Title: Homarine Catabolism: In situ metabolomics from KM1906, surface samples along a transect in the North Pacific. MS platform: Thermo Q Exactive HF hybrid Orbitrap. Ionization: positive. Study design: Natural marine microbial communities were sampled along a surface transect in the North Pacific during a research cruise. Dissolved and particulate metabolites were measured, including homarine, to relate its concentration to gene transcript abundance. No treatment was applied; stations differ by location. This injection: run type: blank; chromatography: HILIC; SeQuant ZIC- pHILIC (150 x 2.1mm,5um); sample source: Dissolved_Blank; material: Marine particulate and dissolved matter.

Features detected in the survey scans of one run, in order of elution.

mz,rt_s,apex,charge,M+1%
162.055,350,4.0e4,-,-
117.111,350,2.8e4,-,-
104.037,350,2.3e4,-,-
65.027,351,1.7e4,-,-
121.072,352,6.0e4,-,-
274.122,352,2.3e4,-,-
120.081,352,1.9e4,-,-
102.067,353,7.5e4,-,-
67.030,353,1.7e4,-,-
136.076,353,1.6e4,-,-
195.027,354,5.6e4,-,-
244.264,354,3.0e4,-,-
360.181,354,2.7e4,-,-
202.180,354,2.6e4,-,-
113.060,354,1.9e4,-,-
278.203,354,1.8e4,-,-
184.038,354,1.4e4,-,-
108.081,355,3.2e4,-,-
213.160,355,2.9e4,-,-
199.049,355,2.0e4,-,-
117.139,355,1.9e4,-,-
120.056,355,1.5e4,-,-
338.056,355,1.5e4,-,-
71.050,356,1.7e4,-,-
158.137,357,2.9e4,-,-
401.887,357,2.2e4,-,-
126.092,357,1.6e4,-,-
259.169,357,1.5e4,-,-
140.959,358,3.5e4,-,-
209.013,358,1.9e4,-,-
189.066,358,1.8e4,-,-
160.133,358,1.4e4,-,-
184.133,359,1.4e4,-,-
388.212,360,2.5e4,-,-
475.298,361,2.2e4,-,-
62.037,361,2.0e4,-,-
208.191,361,1.6e4,-,-
137.107,362,1.8e4,-,-
168.946,362,1.7e4,-,-
158.097,362,1.6e4,-,-
194.997,363,1.9e4,-,-
273.254,363,2.0e4,-,-
170.154,364,1.7e4,-,-
264.160,364,1.6e4,-,-
174.113,365,2.2e4,-,-
258.279,365,1.9e4,-,-
139.075,366,1.4e4,-,-
447.347,366,1.4e4,-,-
153.077,368,1.5e4,-,-
182.102,369,2.5e4,-,-
135.117,369,1.5e4,-,-
172.170,369,1.4e4,-,-
262.144,370,2.6e4,-,-
212.165,370,1.8e4,-,-
227.287,371,1.9e4,-,-
146.081,371,1.8e4,-,-
200.968,372,1.7e4,-,-
140.082,373,2.4e4,-,-
343.154,373,2.3e4,-,-
302.306,373,1.8e4,-,-
115.076,373,1.6e4,-,-
289.249,374,2.6e4,-,-
334.311,374,1.9e4,-,-
288.113,374,1.4e4,-,-
181.015,377,1.9e4,-,-
132.066,378,3.1e4,-,-
85.051,378,6.6e4,-,-
107.061,378,4.6e4,-,-
108.045,378,1.8e4,-,-
114.067,378,1.7e4,-,-
136.076,378,1.6e4,-,-
145.097,378,1.5e4,-,-
202.144,378,1.5e4,-,-
150.091,378,1.4e4,-,-
212.074,379,7.1e4,-,-
120.056,379,6.6e4,-,-
69.045,379,6.4e4,-,-
123.056,379,4.9e4,-,-
84.056,379,4.4e4,-,-
111.067,379,3.7e4,-,-
110.072,379,3.7e4,-,-
144.081,379,3.4e4,-,-
73.040,379,2.8e4,-,-
106.066,379,2.5e4,-,-
140.143,379,2.5e4,-,-
113.071,379,2.3e4,-,-
124.040,379,2.1e4,-,-
256.059,379,2.0e4,-,-
84.081,379,2.0e4,-,-
120.081,379,2.0e4,-,-
126.092,379,1.9e4,-,-
122.060,379,1.8e4,-,-
150.128,379,1.7e4,-,-
134.097,379,1.7e4,-,-
709.515,379,1.6e4,-,-
121.040,379,1.6e4,-,-
246.243,379,1.5e4,-,-
193.134,380,2.4e4,-,-
109.076,381,2.4e4,-,-
126.055,381,1.9e4,-,-
209.154,381,1.5e4,-,-
302.306,381,1.4e4,-,-
225.033,382,4.2e4,-,-
211.108,382,4.1e4,-,-
186.197,382,2.6e4,-,-
158.093,382,2.5e4,-,-
316.285,382,2.3e4,-,-
382.877,382,2.2e4,-,-
188.032,382,2.2e4,-,-
438.379,382,1.9e4,-,-
101.080,382,1.7e4,-,-
158.081,382,1.6e4,-,-
148.035,382,1.5e4,-,-
84.045,382,1.4e4,-,-
86.097,383,4.2e4,-,-
195.122,383,2.7e4,-,-
186.185,383,2.5e4,-,-
105.070,383,2.3e4,-,-
128.144,383,1.8e4,-,-
129.139,383,1.6e4,-,-
184.108,383,1.5e4,-,-
148.087,383,1.4e4,-,-
180.102,384,1.7e4,-,-
315.301,385,4.3e4,-,-
98.061,385,2.1e4,-,-
183.169,385,1.8e4,-,-
157.170,385,1.7e4,-,-
227.212,385,1.7e4,-,-
358.234,385,1.6e4,-,-
88.096,385,1.5e4,-,-
171.102,385,1.5e4,-,-
243.207,387,2.0e4,-,-
168.123,387,1.8e4,-,-
115.087,387,1.7e4,-,-
445.165,387,1.7e4,-,-
313.176,388,2.6e4,-,-
188.092,389,2.2e4,-,-
185.154,389,1.5e4,-,-
493.328,390,1.9e4,-,-
105.070,390,1.6e4,-,-
312.229,391,2.1e4,-,-
198.149,391,1.9e4,-,-
230.175,391,1.6e4,-,-
230.085,391,1.6e4,-,-
239.128,391,1.5e4,-,-
399.891,392,2.2e4,-,-
125.096,392,1.9e4,-,-
183.102,392,1.5e4,-,-
216.160,392,1.5e4,-,-
125.090,393,5.5e4,-,-
153.091,393,2.2e4,-,-
164.107,393,1.5e4,-,-
75.094,393,2.0e4,-,-
141.066,393,2.0e4,-,-
438.379,393,1.8e4,-,-
137.046,393,1.5e4,-,-
160.023,394,1.9e4,-,-
275.278,394,1.7e4,-,-
206.140,395,3.7e4,-,-
141.034,395,3.6e4,-,-
142.086,395,2.2e4,-,-
139.112,395,2.2e4,-,-
340.349,395,2.1e4,-,-
199.049,395,2.0e4,-,-
145.097,395,1.8e4,-,-
180.982,396,1.9e4,-,-
185.117,396,1.7e4,-,-
138.091,396,1.6e4,-,-
140.034,397,2.2e4,-,-
300.885,397,1.6e4,-,-
198.113,397,1.6e4,-,-
135.117,397,1.5e4,-,-
330.959,399,2.1e4,-,-
105.034,399,2.0e4,-,-
181.015,399,1.9e4,-,-
482.406,399,1.7e4,-,-
122.072,399,1.6e4,-,-
136.076,399,1.5e4,-,-
127.087,401,2.8e4,-,-
136.112,401,1.8e4,-,-
269.057,402,6.5e4,-,-
222.149,402,2.0e4,-,-
101.079,402,1.5e4,-,-
288.011,403,2.2e4,-,-
261.955,403,2.2e4,-,-
126.075,403,2.1e4,-,-
208.170,403,1.9e4,-,-
202.217,403,1.7e4,-,-
230.065,403,1.5e4,-,-
179.064,404,1.6e4,-,-
121.040,404,1.6e4,-,-
265.025,404,1.5e4,-,-
114.055,405,3.8e4,-,-
152.128,405,1.5e4,-,-
184.038,405,1.5e4,-,-
302.306,406,1.5e4,-,-
446.991,407,3.6e4,-,-
492.049,407,3.1e4,-,-
98.091,407,2.6e4,-,-
285.973,408,5.2e4,-,-
515.125,408,2.0e4,-,-
157.170,408,1.8e4,-,-
425.009,408,1.7e4,-,-
93.070,408,1.6e4,-,-
118.052,409,4.4e4,-,-
65.027,409,1.6e4,-,-
468.973,410,6.4e4,-,-
162.113,410,3.4e4,-,-
226.211,410,2.4e4,-,-
154.086,410,2.3e4,-,-
135.044,410,2.2e4,-,-
239.128,410,2.0e4,-,-
541.931,411,1.9e4,-,-
457.069,412,4.8e4,-,-
523.920,412,2.3e4,-,-
67.030,412,1.8e4,-,-
316.285,412,1.7e4,-,-
288.253,412,1.5e4,-,-
278.203,413,1.6e4,-,-
288.113,413,1.4e4,-,-
76.076,414,3.7e4,-,-
152.071,415,3.0e4,-,-
181.122,415,2.1e4,-,-
366.373,415,1.9e4,-,-
456.883,415,1.6e4,-,-
115.087,415,1.6e4,-,-
230.065,415,1.4e4,-,-
117.103,416,2.1e4,-,-
601.898,416,2.0e4,-,-
371.327,416,1.7e4,-,-
216.123,417,3.1e4,-,-
77.039,417,2.8e4,-,-
165.139,417,2.3e4,-,-
174.113,417,2.1e4,-,-
164.971,417,1.9e4,-,-
244.118,417,1.9e4,-,-
132.121,417,1.8e4,-,-
68.050,419,2.0e4,-,-
144.077,419,1.4e4,-,-
111.081,420,2.1e4,-,-
117.066,420,2.0e4,-,-
141.091,420,1.7e4,-,-
210.029,421,1.6e4,-,-
111.117,421,1.4e4,-,-
222.112,421,2.8e4,-,-
202.108,421,2.1e4,-,-
241.003,421,1.8e4,-,-
425.267,421,1.7e4,-,-
114.128,421,1.7e4,-,-
84.045,421,1.4e4,-,-
219.048,422,2.4e4,-,-
128.071,422,2.0e4,-,-
144.102,422,1.6e4,-,-
117.111,422,1.4e4,-,-
140.082,423,2.2e4,-,-
142.004,423,2.1e4,-,-
90.111,423,1.6e4,-,-
156.102,423,1.6e4,-,-
63.064,424,2.5e4,-,-
208.181,424,2.1e4,-,-
143.107,424,2.0e4,-,-
116.045,424,1.9e4,-,-
101.116,424,1.5e4,-,-
112.062,425,7.0e4,-,-
170.118,425,2.0e4,-,-
416.847,425,1.9e4,-,-
213.094,425,1.9e4,-,-
73.040,425,1.7e4,-,-
164.067,425,1.6e4,-,-
183.102,425,1.5e4,-,-
199.127,426,5.5e4,-,-
112.051,426,5.1e4,-,-
98.090,426,3.7e4,-,-
100.040,426,2.2e4,-,-
186.149,426,2.2e4,-,-
175.102,426,2.0e4,-,-
114.067,426,1.8e4,-,-
338.870,426,1.6e4,-,-
99.025,427,3.1e4,-,-
256.059,427,2.9e4,-,-
243.055,427,2.7e4,-,-
140.959,427,2.7e4,-,-
99.038,427,2.5e4,-,-
66.035,427,2.5e4,-,-
129.102,427,2.0e4,-,-
141.983,427,2.0e4,-,-
189.149,427,1.8e4,-,-
153.077,427,1.8e4,-,-
113.079,427,1.7e4,-,-
168.158,427,1.7e4,-,-
148.097,428,3.5e4,-,-
332.186,428,3.3e4,-,-
208.935,428,3.1e4,-,-
147.081,428,3.0e4,-,-
265.177,428,2.9e4,-,-
214.984,428,2.8e4,-,-
148.112,428,2.5e4,-,-
180.057,428,2.0e4,-,-
161.012,428,1.8e4,-,-
112.112,428,1.6e4,-,-
195.088,429,3.5e4,-,-
148.035,429,3.0e4,-,-
401.887,429,2.3e4,-,-
382.130,429,2.3e4,-,-
180.045,429,2.3e4,-,-
158.096,429,1.5e4,-,-
149.117,430,3.0e4,-,-
222.149,430,1.7e4,-,-
250.051,431,5.6e4,-,-
240.919,431,3.7e4,-,-
162.985,431,3.1e4,-,-
300.885,431,2.8e4,-,-
680.481,431,2.5e4,-,-
445.165,431,2.4e4,-,-
236.073,432,5.8e4,-,-
191.111,432,5.4e4,-,-
391.961,432,4.0e4,-,-
251.223,432,2.6e4,-,-
168.946,432,2.6e4,-,-
156.991,432,2.6e4,-,-
157.097,432,2.4e4,-,-
180.381,432,4.3e4,-,-
478.865,432,3.7e4,-,-
101.108,432,3.4e4,-,-
90.917,432,2.4e4,-,-
230.916,432,2.0e4,-,-
172.097,433,4.2e4,-,-
193.002,433,4.2e4,-,-
123.041,433,3.7e4,-,-
239.065,433,3.4e4,-,-
112.087,433,3.3e4,-,-
212.033,433,3.2e4,-,-
169.122,433,3.1e4,-,-
469.938,433,2.3e4,-,-
193.095,434,5.0e4,-,-
144.138,434,4.8e4,-,-
213.094,434,3.2e4,-,-
226.053,436,4.0e4,-,-
178.986,436,3.9e4,-,-
382.877,436,3.9e4,-,-
98.090,437,7.1e4,-,-
73.077,437,7.0e4,-,-
118.420,437,6.8e4,-,-
109.102,437,5.0e4,-,-
60.058,437,4.1e4,-,-
355.369,438,4.9e4,-,-
251.991,439,6.9e4,-,-
136.994,439,5.3e4,-,-
354.099,439,5.2e4,-,-
240.142,442,6.7e4,-,-
474.894,442,6.7e4,-,-
180.381,442,6.4e4,-,-
118.154,442,6.2e4,-,-
181.646,442,4.8e4,-,-
184.170,442,5.7e4,-,-
139.988,442,5.5e4,-,-
150.965,442,5.0e4,-,-
89.071,443,6.5e4,-,-
257.153,443,5.8e4,-,-
313.996,444,5.8e4,-,-
335.978,444,5.6e4,-,-
216.096,444,5.0e4,-,-
261.121,445,7.4e4,-,-
116.035,445,6.4e4,-,-
336.326,445,6.2e4,-,-
436.343,445,4.4e4,-,-
120.087,446,6.7e4,-,-
392.288,447,6.7e4,-,-
199.181,448,7.5e4,-,-
414.950,449,5.4e4,-,-
123.789,449,4.8e4,-,-
126.104,450,6.6e4,-,-
102.055,450,5.7e4,-,-
235.165,451,5.5e4,-,-
186.953,451,3.9e4,-,-
207.018,452,6.1e4,-,-
93.041,452,4.3e4,-,-
193.095,454,5.2e4,-,-
355.368,454,4.3e4,-,-
340.268,454,3.6e4,-,-
111.044,454,7.3e4,-,-
96.045,454,6.8e4,-,-
133.072,454,6.0e4,-,-
273.127,454,5.6e4,-,-
82.053,454,4.4e4,-,-
73.077,455,6.1e4,-,-
313.996,455,5.4e4,-,-
260.151,455,5.2e4,-,-
86.097,455,4.6e4,-,-
139.988,456,5.0e4,-,-
184.170,456,4.4e4,-,-
100.051,456,4.0e4,-,-
156.991,456,3.3e4,-,-
91.030,457,6.1e4,-,-
112.096,457,5.4e4,-,-
241.060,457,5.2e4,-,-
125.091,457,4.6e4,-,-
142.080,457,4.1e4,-,-
93.045,457,3.7e4,-,-
140.126,457,3.5e4,-,-
